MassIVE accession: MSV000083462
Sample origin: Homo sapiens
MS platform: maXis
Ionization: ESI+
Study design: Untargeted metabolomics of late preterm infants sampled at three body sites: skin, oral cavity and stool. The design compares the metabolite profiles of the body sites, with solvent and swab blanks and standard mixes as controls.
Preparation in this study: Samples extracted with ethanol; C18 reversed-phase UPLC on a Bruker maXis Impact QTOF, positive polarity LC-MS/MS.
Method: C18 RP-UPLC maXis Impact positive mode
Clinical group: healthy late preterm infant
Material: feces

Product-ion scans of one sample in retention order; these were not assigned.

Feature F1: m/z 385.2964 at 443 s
385.297 100
251.082 5
277.100 4
207.054 2
233.072 2
362.235 2
321.126 2
189.046 1
362.739 1
163.029 1
249.121 1
133.087 1
365.150 1
230.156 1
183.081 1
275.196 1
225.067 1
278.101 1

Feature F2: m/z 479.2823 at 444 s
219.008 100
137.001 48
191.013 16
237.020 10
200.997 10
293.082 9
220.011 9
349.145 8
275.071 7
133.088 6
193.065 6
147.022 6
89.060 6
477.322 4
155.013 3
283.177 3
109.005 2
163.019 2

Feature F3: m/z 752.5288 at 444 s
751.526 100
752.530 38

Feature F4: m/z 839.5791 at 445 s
839.579 100
501.264 3
133.086 1
89.061 1
177.113 1
836.621 1
502.266 1
723.452 1
835.633 1
707.488 1

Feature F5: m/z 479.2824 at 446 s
219.008 100
137.001 45
191.012 19
133.087 13
89.061 10
220.012 10
349.145 10
275.072 9
237.018 9
293.082 9
200.997 8
477.326 6
283.180 6
193.066 5
177.113 4
476.313 4
147.021 4
155.012 4

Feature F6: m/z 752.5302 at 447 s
752.530 100
446.241 2
447.244 2
445.236 1

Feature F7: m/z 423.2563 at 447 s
180.992 100
152.997 43
162.981 33
199.003 16
134.986 11
237.055 5
181.995 4

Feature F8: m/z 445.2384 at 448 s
443.340 100
445.239 36
389.175 15
315.101 11
179.071 9
259.038 8
333.112 6
390.180 3
371.165 2
343.169 2
177.031 2

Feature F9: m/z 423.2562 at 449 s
180.992 100
152.997 48
162.981 36
199.003 16
134.986 13
181.996 4
237.055 4

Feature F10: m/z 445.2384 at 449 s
443.341 100
445.239 25
389.175 12
315.101 8
179.070 8
259.038 7
333.112 5
343.169 2
390.179 2

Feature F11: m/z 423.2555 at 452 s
180.992 100
152.997 51
162.981 35
199.002 17
134.985 11
181.995 4
237.055 4

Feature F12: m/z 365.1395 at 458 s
365.141 100
362.741 10
251.082 8
233.073 6
81.071 6
243.106 6
217.151 5

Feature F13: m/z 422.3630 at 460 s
180.992 100
89.061 46
133.087 30
152.997 29
162.979 26
199.000 16
239.153 10
134.986 8
85.101 4
95.086 4
181.994 4
151.100 4
237.055 4
177.111 4
273.167 3

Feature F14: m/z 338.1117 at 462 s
338.111 100
277.097 25
207.056 25
227.100 22
159.050 19

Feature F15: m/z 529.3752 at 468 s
529.376 100
273.176 1
527.358 1
140.044 1
133.087 1
89.060 1

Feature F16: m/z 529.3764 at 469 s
529.376 100
149.049 1
527.339 1
133.086 1
233.118 1
273.173 1

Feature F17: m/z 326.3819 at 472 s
326.381 100
186.224 25
187.227 3
184.208 2
286.315 1

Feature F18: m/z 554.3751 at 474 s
554.377 100
551.871 4
551.371 4
369.340 3
117.090 3
389.252 2
447.292 2
359.029 2
175.134 1
505.342 1
331.215 1
177.111 1
89.060 1
537.442 1
552.370 1
313.202 1

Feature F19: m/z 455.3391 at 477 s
455.339 100
453.325 18
439.359 3
245.232 3
421.351 3
409.352 2
95.087 2
325.290 2
215.183 2
109.099 2
121.104 2
205.041 1

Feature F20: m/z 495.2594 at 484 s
493.333 100
495.257 58
441.212 32
439.198 19
133.086 19
363.177 13
383.136 12
429.334 11
307.119 10
492.342 8
442.218 8
493.239 8
385.150 7
329.090 6
364.184 6
149.137 6
251.044 6

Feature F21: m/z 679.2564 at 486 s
365.139 100
337.108 49
366.142 20
677.487 8
338.109 8
367.142 3
514.418 3

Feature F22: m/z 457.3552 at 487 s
457.354 100
455.338 22
421.351 2
173.137 1
439.364 1
135.117 1
175.151 1
133.100 1

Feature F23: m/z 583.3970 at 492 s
583.396 100
262.998 17
180.991 9
235.001 6
265.001 4
264.002 4
117.091 4
152.996 3
236.004 3
580.894 2
244.986 2
320.062 2
199.001 2
447.295 2
389.256 2
581.376 2
580.388 2
237.006 2

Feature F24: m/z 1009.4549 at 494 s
1009.457 100
356.073 17
357.072 14
355.072 10
133.088 5
601.316 4
1005.503 3
1006.498 3
358.070 3
89.059 3
1007.507 2
177.112 2
359.072 1
373.084 1
287.007 1
374.083 1
285.012 1
291.235 1

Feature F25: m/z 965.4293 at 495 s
965.431 100
357.071 14
356.072 10
355.073 10
133.086 4
358.070 4
962.479 3
147.048 2
89.061 2
177.112 2
359.069 2
961.491 1
963.476 1
285.011 1
286.013 1
601.314 1
373.085 1
87.046 1

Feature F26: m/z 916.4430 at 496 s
601.315 100
355.072 88
356.074 30
602.319 29
357.071 18
133.086 13
916.449 10
147.048 8
603.323 7
177.113 6
89.060 5
373.084 4
358.071 4
285.011 4
545.253 3
527.243 3
191.075 3
315.099 2

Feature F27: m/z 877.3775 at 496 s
877.378 100
357.071 10
356.073 9
355.072 6
358.071 3
133.087 2
874.424 2
147.048 1
89.060 1
177.113 1
359.070 1
285.012 1
287.007 1
875.420 1
286.012 1
375.082 1

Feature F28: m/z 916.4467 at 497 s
601.315 100
355.072 81
602.318 28
356.073 28
357.070 17
133.087 12
916.446 8
177.114 7
373.082 6
147.049 6
603.319 6
89.060 5
358.070 4
191.075 3
285.011 3
527.242 3
545.249 3
315.100 3

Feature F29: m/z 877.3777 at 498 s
877.377 100
357.070 10
356.073 9
355.073 6
358.071 4
133.087 2
874.420 1
147.048 1
359.069 1
285.014 1
204.088 1
286.012 1
287.012 1
89.060 1
177.112 1
875.429 1
375.084 1

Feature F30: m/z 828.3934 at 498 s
355.073 100
356.073 38
357.071 21
147.049 12
133.087 10
828.397 7
285.012 7
373.084 6
358.070 6
89.060 4
497.281 4
191.075 4
177.114 4
145.069 3
299.064 3
195.051 3
397.121 2
374.084 2

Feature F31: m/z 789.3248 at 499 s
789.324 100
357.071 8
356.073 5
355.073 3
358.070 2
147.049 1
287.009 1
133.086 1
285.012 1
359.070 1
184.074 1
286.012 1
375.082 1

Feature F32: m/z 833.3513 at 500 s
833.351 100
357.071 10
356.073 7
355.074 4
358.071 3
133.087 1
147.047 1
287.008 1
285.013 1
359.067 1
830.399 1
191.074 1
286.012 1
145.072 1

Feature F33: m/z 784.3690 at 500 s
355.073 100
356.073 36
357.071 21
147.048 14
285.012 9
133.087 6
373.083 6
191.075 5
358.071 4
784.368 4
195.052 3
89.060 3
145.069 3
453.254 3
299.065 3
189.096 3
286.013 2
177.113 2

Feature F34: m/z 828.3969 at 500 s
355.073 100
356.072 35
357.071 19
147.048 12
285.012 8
133.087 8
373.083 6
177.112 5
828.394 4
191.074 4
145.069 4
358.075 4
89.060 4
497.281 3
374.082 3
299.062 3
195.052 3
286.014 2

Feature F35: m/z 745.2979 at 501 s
745.298 100
357.070 7
356.074 3
358.071 2
355.072 1
147.048 1
287.009 1
359.069 1
375.083 1
285.012 1
286.011 1

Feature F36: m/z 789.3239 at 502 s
789.325 100
357.071 8
356.073 6
355.072 4
358.071 3
184.075 2
147.048 2
359.070 1
287.012 1
133.087 1
285.013 1
89.059 1
286.013 1
375.083 1

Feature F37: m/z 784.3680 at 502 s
355.073 100
356.073 31
357.072 18
147.048 15
285.013 9
133.086 6
358.072 5
373.081 5
191.075 5
184.075 4
195.051 3
299.066 3
177.113 3
453.256 3
784.372 3
286.012 3
145.069 3
163.080 3

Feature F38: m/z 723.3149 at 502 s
355.073 100
356.073 31
285.012 23
147.048 22
357.071 18
145.069 8
299.065 6
195.052 6
133.085 5
373.083 5
358.072 4
286.011 4
225.045 4
191.075 4
189.097 4
89.060 4
73.047 3
91.057 3

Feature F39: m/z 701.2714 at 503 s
701.271 100
357.070 4
356.073 1
358.071 1
355.073 1
147.048 1
287.010 1

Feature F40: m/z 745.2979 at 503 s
745.297 100
357.070 8
356.073 3
358.072 2
355.072 2
147.048 1
359.068 1
287.010 1
133.087 1

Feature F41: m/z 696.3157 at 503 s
355.072 100
356.072 34
357.071 20
147.048 18
694.453 16
285.012 16
145.068 8
373.083 6
195.051 6
189.097 6
299.062 5
191.075 4
358.071 4
286.012 4
365.201 3
133.086 3
89.059 3
163.080 2

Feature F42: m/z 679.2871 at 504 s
355.073 100
365.138 89
337.108 42
356.073 29
285.011 29
366.141 22
357.072 20
147.048 20
145.069 11
195.052 10
338.111 10
299.063 10
189.097 9
286.014 8
73.048 6
373.083 6
225.044 5
267.000 4

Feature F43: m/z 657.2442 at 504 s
657.244 100
357.071 2
358.071 1
356.072 1
145.069 1

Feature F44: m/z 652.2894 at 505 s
337.107 100
355.072 45
650.427 41
338.111 18
356.072 14
357.070 9
285.013 8
145.068 7
147.048 5
189.094 4
195.052 3
299.063 3
373.081 3
286.011 2
339.112 2
119.054 2

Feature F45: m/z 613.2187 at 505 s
613.218 100
357.070 2
358.068 1
611.409 1

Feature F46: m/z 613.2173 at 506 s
613.217 100
357.070 2
611.412 1
358.069 1
89.059 1

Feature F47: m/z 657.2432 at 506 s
657.243 100
357.071 2
356.071 1
358.069 1
287.008 1
339.109 1

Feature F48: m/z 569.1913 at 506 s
569.191 100
357.070 2
177.114 2
133.087 1
103.039 1
233.122 1
89.060 1
377.217 1
567.382 1

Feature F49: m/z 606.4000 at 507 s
606.400 100
355.072 23
603.448 9
89.060 6
133.087 5
356.072 5
285.012 4
177.113 4
604.450 4
144.078 3
189.094 3
603.402 3
166.090 3
193.074 3
333.191 2
357.070 2
365.135 2
147.048 2

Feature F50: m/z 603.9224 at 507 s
355.073 100
133.087 88
177.111 60
89.060 47
144.078 39
115.076 35
602.370 31
285.011 30
377.216 28
365.137 26
601.316 25
188.102 22
447.293 22
389.249 21
85.103 20
117.091 20
563.386 17
175.136 17

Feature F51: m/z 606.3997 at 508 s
606.400 100
355.073 25
603.451 9
133.087 7
356.071 6
285.013 5
144.078 5
189.096 4
89.060 4
373.079 3
604.444 3
299.062 3
365.136 3
117.093 3
166.092 3
603.376 2
333.194 2
366.143 2

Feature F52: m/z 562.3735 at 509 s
562.375 100
559.421 7
133.088 6
355.074 4
89.060 4
560.424 4
144.077 4
177.113 4
333.190 3
559.365 3
101.060 3
421.240 2
166.093 2
377.220 1
221.141 1
289.167 1
188.106 1
559.861 1

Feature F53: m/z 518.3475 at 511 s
518.346 100
515.395 9
133.086 8
177.115 7
89.060 6
516.399 4
515.336 4
333.187 3
516.338 3
166.090 3
144.078 3
515.839 2
188.107 2
124.082 2
103.040 2
375.203 1
377.219 1
83.084 1

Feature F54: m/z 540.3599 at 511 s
540.360 100
133.088 7
144.079 5
177.115 4
89.060 4
537.347 3
221.137 3
537.851 3
538.357 2
377.216 2
333.186 2
421.243 2
166.094 2
117.094 2
188.108 2
282.282 2

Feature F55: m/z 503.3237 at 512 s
503.323 100
501.387 14
309.286 13
133.088 12
89.061 10
103.043 9
227.131 7
177.113 6
151.073 6
313.275 6
333.190 6
83.085 6
310.280 5
377.208 5

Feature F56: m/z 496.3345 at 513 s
496.332 100
494.569 30
133.086 9
144.077 8
89.059 6
177.111 4
481.273 3
419.231 3
493.828 3
455.339 3
482.273 3
493.320 3
95.085 2

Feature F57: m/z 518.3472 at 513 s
518.347 100
309.281 22
516.349 18
89.060 10
133.085 9
515.390 8
177.113 5
515.350 5
310.285 4
333.187 3
144.076 3
309.241 3

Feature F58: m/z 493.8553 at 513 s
133.087 100
144.077 62
177.114 58
89.058 57
333.195 56
492.304 48
117.093 41
491.317 32

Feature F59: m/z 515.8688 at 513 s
513.367 100
133.087 55
309.281 51
144.079 39
89.060 37
177.114 27
333.191 18
512.374 18

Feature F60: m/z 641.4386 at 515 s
641.438 100
117.091 2
389.253 2
175.133 2
447.297 1
505.339 1
325.201 1
186.124 1
639.403 1
233.179 1
313.200 1
297.284 1
563.379 1
115.075 1
337.103 1
506.342 1
157.107 1
331.212 1
